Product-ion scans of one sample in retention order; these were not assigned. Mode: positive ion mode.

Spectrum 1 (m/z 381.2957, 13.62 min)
(210.0518 11); (241.1052 8); (280.3180 13); (283.3016 15); (307.3658 8); (321.3542 100); (325.1920 17); (340.0784 9); (345.3442 26); (349.3188 43); (353.2158 16); (362.3758 7); (363.3875 42); (366.3064 16)

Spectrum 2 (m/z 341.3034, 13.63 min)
(109.1322 28); (111.1391 16); (123.1447 23); (125.1664 5); (137.1709 13); (151.1480 9); (165.1587 5); (187.1615 4); (193.1738 3); (201.1679 4); (215.2385 4); (267.3297 25); (285.3461 100); (309.3632 6)

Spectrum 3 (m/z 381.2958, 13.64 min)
(145.1698 12); (210.1199 13); (231.2602 13); (298.3614 22); (323.3616 24); (335.3558 79); (336.3162 51); (339.3633 19); (345.4021 82); (348.6578 12); (349.4006 82); (350.6630 18); (363.3393 100); (379.7290 13)

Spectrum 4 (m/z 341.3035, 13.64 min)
(109.1212 24); (111.1390 16); (123.1399 20); (125.1659 5); (135.1682 3); (137.1407 15); (151.1925 8); (165.1763 4); (187.1317 3); (201.2247 4); (215.2141 4); (267.3311 22); (285.3508 100); (309.3320 5)

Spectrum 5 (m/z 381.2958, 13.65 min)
(209.2233 7); (210.2127 9); (269.3095 14); (281.2381 8); (305.3655 14); (321.2853 100); (325.3157 11); (335.2836 18); (336.3380 18); (345.3243 28); (349.3904 21); (353.3405 8); (363.3805 15); (367.2930 7)

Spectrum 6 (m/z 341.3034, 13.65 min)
(109.1428 26); (123.1587 22); (125.1525 4); (137.1493 15); (151.1525 8); (153.1713 3); (165.1787 4); (187.2138 5); (193.1818 4); (201.1377 4); (215.2054 5); (229.2201 5); (285.3556 100); (286.0136 4)

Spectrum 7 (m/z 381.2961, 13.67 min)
(187.1932 5); (210.1082 6); (269.1192 4); (319.7062 4); (321.2696 100); (322.0615 7); (325.2156 10); (335.2332 18); (336.3313 25); (337.2250 7); (345.4192 39); (349.3089 28); (351.3540 4); (362.7338 9)

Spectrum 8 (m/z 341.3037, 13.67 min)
(109.1476 100); (123.1519 84); (137.1736 66); (151.1741 25); (165.1856 16); (173.1049 14); (179.2111 11); (187.2030 22); (193.1723 14); (201.1558 20); (215.2219 26); (229.2340 11); (267.2961 98); (323.3663 14)

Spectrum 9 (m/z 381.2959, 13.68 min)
(210.0833 7); (269.3239 7); (291.3343 6); (295.1916 7); (305.3658 8); (307.2493 4); (321.3119 100); (322.1746 6); (325.1098 6); (335.3284 16); (336.2948 15); (345.3440 27); (349.2523 19); (363.4452 23)

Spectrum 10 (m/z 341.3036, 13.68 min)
(109.1404 24); (123.1281 21); (137.1613 14); (151.1486 8); (173.1717 3); (179.1998 4); (187.0883 4); (201.1623 5); (215.2568 5); (229.2530 3); (267.3194 26); (285.3541 100); (309.3389 7); (323.3711 3)

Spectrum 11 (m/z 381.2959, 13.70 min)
(189.1566 6); (255.2888 5); (269.1751 5); (293.0798 5); (294.3063 7); (321.2777 100); (321.9847 6); (325.2889 11); (335.3112 22); (336.3052 17); (337.3996 9); (345.1572 32); (349.2051 28); (350.2009 7)

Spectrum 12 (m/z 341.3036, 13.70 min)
(109.1427 100); (123.1243 88); (137.1423 47); (151.1498 27); (165.1747 17); (173.1056 14); (187.1009 19); (201.1449 15); (215.1875 16); (229.2011 16); (249.3116 38); (267.3202 90); (309.3372 36); (323.2966 20)

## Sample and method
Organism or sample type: Homo sapiens
MS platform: LTQ Orbitrap Velos (Thermo Scientific)
Preparation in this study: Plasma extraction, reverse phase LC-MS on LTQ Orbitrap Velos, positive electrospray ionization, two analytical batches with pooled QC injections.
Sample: material: maternal plasma
Data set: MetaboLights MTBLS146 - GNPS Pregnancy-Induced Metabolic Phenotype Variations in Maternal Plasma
